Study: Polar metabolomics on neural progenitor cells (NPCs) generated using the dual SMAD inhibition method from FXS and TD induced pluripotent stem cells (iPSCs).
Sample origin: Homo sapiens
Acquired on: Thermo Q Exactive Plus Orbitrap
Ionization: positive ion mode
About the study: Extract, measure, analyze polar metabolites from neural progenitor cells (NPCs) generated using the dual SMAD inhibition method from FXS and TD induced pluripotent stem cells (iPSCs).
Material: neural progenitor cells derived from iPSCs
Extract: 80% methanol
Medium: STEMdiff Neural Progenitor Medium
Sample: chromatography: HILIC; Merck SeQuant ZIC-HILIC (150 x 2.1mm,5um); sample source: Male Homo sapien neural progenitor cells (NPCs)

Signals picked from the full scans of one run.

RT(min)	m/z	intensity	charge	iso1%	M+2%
0.79	185.116	4.6e4	-	-	-
0.79	523.600	4.2e4	-	-	-
0.84	147.092	5.3e4	-	-	-
0.84	216.123	4.7e4	-	-	-
0.84	242.130	4.6e4	-	-	-
0.84	425.214	4.6e4	-	-	-
0.84	228.123	4.2e4	-	-	-
0.87	208.170	4.2e4	-	-	-
0.87	137.065	3.5e4	-	-	-
0.89	146.980	6.8e5	-	-	-
0.89	163.098	2.7e5	-	-	-
0.89	175.098	2.1e5	-	-	-
0.89	179.093	1.2e5	-	-	-
0.89	143.118	1.2e5	-	-	-
0.89	187.098	6.4e4	-	-	-
0.89	176.093	6.2e4	-	-	-
0.89	173.082	5.8e4	-	-	-
0.89	171.143	4.0e4	-	-	-
0.89	79.042	3.5e4	-	-	-
0.89	137.025	3.5e4	-	-	-
0.91	157.170	2.0e5	-	-	-
0.91	178.097	7.1e4	-	-	-
0.91	322.910	3.9e4	-	-	-
0.91	166.123	3.8e4	-	-	-
0.91	185.092	3.4e4	-	-	-
0.94	164.093	1.6e5	-	-	-
0.94	214.099	3.9e4	-	-	-
0.94	188.129	3.7e4	-	-	-
0.96	84.056	1.2e5	-	-	-
0.96	173.128	4.8e4	-	-	-
0.96	257.149	4.4e4	-	-	-
0.96	161.060	4.1e4	-	-	-
0.96	155.093	3.9e4	-	-	-
0.96	288.253	3.3e4	-	-	-
0.99	99.067	6.9e4	-	-	-
0.99	78.956	4.6e4	-	-	-
0.99	153.091	4.2e4	-	-	-
1.01	82.066	4.0e4	-	-	-
1.01	123.081	3.6e4	-	-	-
1.01	214.216	3.6e4	-	-	-
1.01	210.149	3.2e4	-	-	-
1.03	389.345	3.5e4	-	-	-
1.06	181.108	5.3e4	-	-	-
1.06	388.393	5.1e4	-	-	-
1.06	111.075	4.8e4	-	-	-
1.06	236.164	4.6e4	-	-	-
1.06	123.051	3.8e4	-	-	-
1.06	115.070	3.8e4	-	-	-
1.06	123.075	3.8e4	-	-	-
1.08	111.044	5.8e4	-	-	-
1.08	138.091	4.3e4	-	-	-
1.08	124.051	3.6e4	-	-	-
1.11	223.173	4.2e4	-	-	-
1.11	174.149	3.9e4	-	-	-
1.11	124.053	3.8e4	-	-	-
1.13	203.107	4.2e4	-	-	-
1.13	227.200	3.6e4	-	-	-
1.13	135.044	3.5e4	-	-	-
1.15	211.133	4.3e4	-	-	-
1.15	164.107	4.2e4	-	-	-
1.15	438.378	4.0e4	-	-	-
1.15	316.188	4.0e4	-	-	-
1.15	288.253	3.6e4	-	-	-
1.18	213.185	4.9e4	-	-	-
1.18	206.117	4.5e4	-	-	-
1.18	353.207	3.8e4	-	-	-
1.18	128.090	3.5e4	-	-	-
1.20	218.154	4.3e4	-	-	-
1.20	193.142	3.9e4	-	-	-
1.20	708.511	3.7e4	-	-	-
1.20	96.081	3.4e4	-	-	-
1.20	82.066	3.3e4	-	-	-
1.22	149.074	2.0e5	-	-	-
1.22	153.139	5.6e4	-	-	-
1.22	126.128	5.2e4	-	-	-
1.22	177.106	4.9e4	-	-	-
1.22	244.932	4.8e4	-	-	-
1.22	183.095	4.7e4	-	-	-
1.22	214.159	4.4e4	-	-	-
1.22	275.175	4.3e4	-	-	-
1.22	261.110	4.3e4	-	-	-
1.22	351.162	3.8e4	-	-	-
1.22	273.189	3.7e4	-	-	-
1.22	181.122	3.4e4	-	-	-
1.22	84.064	3.3e4	-	-	-
1.25	101.108	5.2e5	-	-	-
1.25	169.134	4.7e5	-	-	-
1.25	150.103	1.5e5	-	-	-
1.25	185.128	1.4e5	-	-	-
1.25	223.154	5.4e4	-	-	-
1.25	337.146	5.2e4	-	-	-
1.25	215.175	4.5e4	-	-	-
1.25	140.071	4.5e4	-	-	-
1.25	257.233	4.3e4	-	-	-
1.25	173.115	3.9e4	-	-	-
1.25	147.092	3.7e4	-	-	-
1.27	139.018	5.2e4	-	-	-
1.27	142.159	4.3e4	-	-	-
1.27	230.175	3.3e4	-	-	-
1.30	99.075	6.5e4	-	-	-
